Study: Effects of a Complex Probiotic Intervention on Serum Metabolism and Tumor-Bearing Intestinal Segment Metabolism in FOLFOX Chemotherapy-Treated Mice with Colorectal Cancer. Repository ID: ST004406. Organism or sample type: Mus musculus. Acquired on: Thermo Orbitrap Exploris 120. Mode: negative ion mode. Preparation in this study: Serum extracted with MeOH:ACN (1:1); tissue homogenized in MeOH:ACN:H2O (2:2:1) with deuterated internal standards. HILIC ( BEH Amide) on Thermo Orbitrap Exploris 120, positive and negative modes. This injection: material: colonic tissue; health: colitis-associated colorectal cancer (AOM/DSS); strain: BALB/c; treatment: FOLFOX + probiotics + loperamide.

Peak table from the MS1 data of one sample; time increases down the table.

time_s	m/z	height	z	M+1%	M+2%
25	493.242	6.5e5	-	-	-
25	204.029	6.4e5	-	-	-
25	453.246	6.4e5	-	-	-
25	180.066	5.1e5	-	-	-
25	217.061	4.6e5	-	-	-
25	399.183	4.2e5	-	-	-
25	130.058	3.8e5	-	-	-
26	335.221	1.3e6	-	-	-
26	241.072	1.1e6	-	-	-
26	208.985	9.4e5	-	-	-
26	477.248	8.9e5	-	-	-
26	379.050	8.2e5	-	-	-
26	85.029	7.9e5	-	-	-
26	455.263	7.6e5	-	-	-
26	533.273	7.6e5	-	-	-
26	501.247	7.3e5	-	-	-
26	468.222	5.2e5	-	-	-
26	429.247	5.2e5	-	-	-
26	804.610	4.2e5	-	-	-
26	83.013	3.9e5	-	-	-
26	445.188	3.4e5	-	-	-
26	928.551	3.4e5	-	-	-
26	329.017	3.4e5	-	-	-
26	179.038	2.7e5	-	-	-
27	221.081	1.4e6	-	-	-
27	243.195	1.3e6	-	-	-
27	443.173	9.0e5	-	-	-
27	167.107	6.9e5	-	-	-
27	529.281	5.4e5	-	-	-
27	364.050	5.3e5	-	-	-
27	240.074	3.8e5	-	-	-
27	595.237	3.8e5	-	-	-
27	768.546	3.6e5	-	-	-
27	802.596	3.2e5	-	-	-
27	90.731	3.1e5	-	-	-
27	700.526	2.9e5	-	-	-
27	804.567	2.4e5	-	-	-
27	964.609	2.2e5	-	-	-
27	422.217	1.8e5	-	-	-
27	90.842	1.4e5	-	-	-
27	115.003	1.3e6	-	-	-
27	311.221	6.3e5	-	-	-
27	814.557	5.9e5	1	56	-
27	739.509	5.8e5	-	-	-
27	155.107	5.3e5	-	-	-
27	846.570	4.3e5	-	-	-
27	930.567	3.1e5	1	81	-
27	269.943	2.5e5	-	-	-
27	237.148	2.3e5	-	-	-
27	271.959	2.2e5	-	-	-
28	173.117	9.2e5	-	-	-
28	140.986	9.1e5	-	-	-
28	435.286	7.8e5	-	-	-
28	742.537	6.4e5	1	35	-
28	297.133	6.2e5	-	-	-
28	795.549	5.6e5	1	54	-
28	265.180	4.9e5	-	-	-
28	211.133	4.3e5	-	-	-
28	932.584	2.8e5	-	-	-
29	94.980	1.4e6	-	-	-
29	340.077	1.3e6	-	-	-
29	106.041	1.1e6	-	-	-
29	409.271	9.6e5	-	-	-
29	83.025	9.1e5	-	-	-
29	313.237	7.1e5	-	-	-
29	101.060	6.4e5	-	-	-
29	793.534	4.9e5	1	78	-
29	714.505	4.0e5	-	-	-
29	741.523	4.0e5	-	-	-
29	141.091	3.3e5	-	-	-
29	792.533	3.3e5	-	-	-
29	229.143	3.1e5	-	-	-
29	172.957	2.3e5	-	-	-
29	870.575	2.3e5	-	-	-
29	154.947	2.2e5	-	-	-
29	716.520	2.0e5	-	-	-
29	898.576	2.0e5	-	-	-
29	201.112	1.7e5	-	-	-
29	148.040	6.3e5	-	-	-
29	279.613	5.6e5	-	-	-
29	217.002	4.9e5	-	-	-
29	199.133	3.6e5	-	-	-
29	525.231	2.5e5	-	-	-
29	116.071	2.3e5	-	-	-
29	117.928	1.5e5	-	-	-
30	147.066	5.4e5	-	-	-
30	509.150	1.5e5	-	-	-
30	212.001	1.4e5	-	-	-
30	970.562	1.2e6	1	49	-
30	666.287	1.1e6	1	37	-
30	79.957	1.0e6	-	-	-
30	974.593	7.4e5	1	57	-
30	972.576	7.2e5	1	51	-
30	922.562	6.8e5	1	51	-
30	1138.587	5.6e5	1	61	-
30	1136.573	5.5e5	1	60	-
30	591.007	4.7e5	-	-	-
30	395.045	4.5e5	-	-	-
30	1160.572	4.4e5	1	61	-
30	920.546	4.4e5	1	49	-
30	111.947	4.1e5	-	-	-
30	253.063	3.9e5	-	-	-
30	1162.586	3.4e5	-	-	-
30	423.236	3.0e5	-	-	-
30	159.102	2.5e5	-	-	-
30	1188.603	2.4e5	-	-	-
30	349.200	2.2e5	-	-	-
30	955.516	1.9e5	-	-	-
30	412.195	1.7e5	-	-	-
30	297.151	1.7e5	-	-	-
30	930.526	1.6e5	-	-	-
31	199.021	1.3e6	-	-	-
31	606.980	8.8e5	-	-	-
31	344.985	8.3e5	-	-	-
31	257.027	7.7e5	-	-	-
31	628.962	7.7e5	-	-	-
31	416.969	7.5e5	-	-	-
31	612.988	6.7e5	-	-	-
31	210.985	6.4e5	-	-	-
31	251.998	6.3e5	-	-	-
31	309.986	6.2e5	-	-	-
31	912.521	6.0e5	1	53	-
31	273.000	3.9e5	-	-	-
31	937.523	3.9e5	-	-	-
31	952.513	3.6e5	1	61	-
31	956.544	3.5e5	1	52	-
31	201.996	3.3e5	-	-	-
31	214.995	3.2e5	-	-	-
31	271.006	2.7e5	-	-	-
31	239.016	2.7e5	-	-	-
31	699.296	2.3e5	-	-	-
31	217.970	1.9e5	-	-	-
31	980.543	1.9e5	-	-	-
31	745.281	1.8e5	-	-	-
31	515.193	1.8e5	-	-	-
31	363.018	1.5e5	-	-	-
31	216.944	1.3e5	-	-	-
32	296.007	1.3e6	-	-	-
32	538.081	1.1e6	-	-	-
32	175.024	6.7e5	-	-	-
32	270.040	2.9e5	-	-	-
32	168.102	2.6e5	-	-	-
32	440.227	2.5e5	-	-	-
32	117.023	2.1e5	-	-	-
32	978.527	2.0e5	1	82	-
32	175.097	1.9e5	-	-	-
32	127.076	1.8e5	-	-	-
32	227.128	1.7e5	-	-	-
32	644.935	1.7e5	-	-	-
32	143.034	1.3e5	-	-	-
32	178.043	1.2e5	-	-	-
32	122.969	1.1e5	-	-	-
33	187.133	1.1e6	-	-	-
33	531.297	8.9e5	1	30	-
33	207.050	6.1e5	-	-	-
33	201.025	5.5e5	-	-	-
33	143.991	2.8e5	-	-	-
33	348.071	2.3e5	-	-	-
33	114.055	2.2e5	-	-	-
33	381.263	1.8e5	-	-	-
33	358.240	1.5e5	-	-	-
33	131.993	1.3e5	-	-	-
33	186.088	1.3e5	-	-	-
33	496.271	6.9e5	1	29	-
33	281.574	3.7e5	-	-	-
33	251.028	3.6e5	-	-	-
33	185.117	3.6e5	-	-	-
33	391.210	1.8e5	-	-	-
33	123.975	1.3e5	-	-	-
34	416.228	5.2e5	-	-	-
34	315.253	4.1e5	-	-	-
34	939.539	2.8e5	-	-	-
34	156.066	2.8e5	-	-	-
34	239.076	1.4e5	-	-	-
34	112.016	1.4e6	-	-	-
34	998.593	1.3e6	1	67	22
34	442.242	1.0e6	1	24	-
34	918.591	9.0e5	-	-	-
34	848.578	7.4e5	1	55	-
34	962.537	6.2e5	1	53	-
34	996.577	6.0e5	1	52	-
34	1022.592	4.2e5	-	-	-
34	916.575	4.2e5	-	-	-
34	982.596	3.4e5	-	-	-
34	241.071	3.0e5	-	-	-
34	827.551	2.8e5	-	-	-
34	874.589	2.2e5	-	-	-
35	890.588	1.4e6	1	65	-
35	80.279	9.8e5	-	-	-
35	850.594	9.8e5	1	55	-
35	896.636	7.7e5	1	47	-
35	96.512	7.7e5	-	-	-
35	798.540	7.5e5	1	49	-
35	936.520	7.3e5	-	-	-
35	869.563	6.5e5	-	-	-
35	209.031	6.3e5	-	-	-
35	888.572	6.2e5	1	54	-
35	145.086	6.1e5	-	-	-
35	964.551	5.3e5	-	-	-
35	876.607	4.2e5	-	-	-
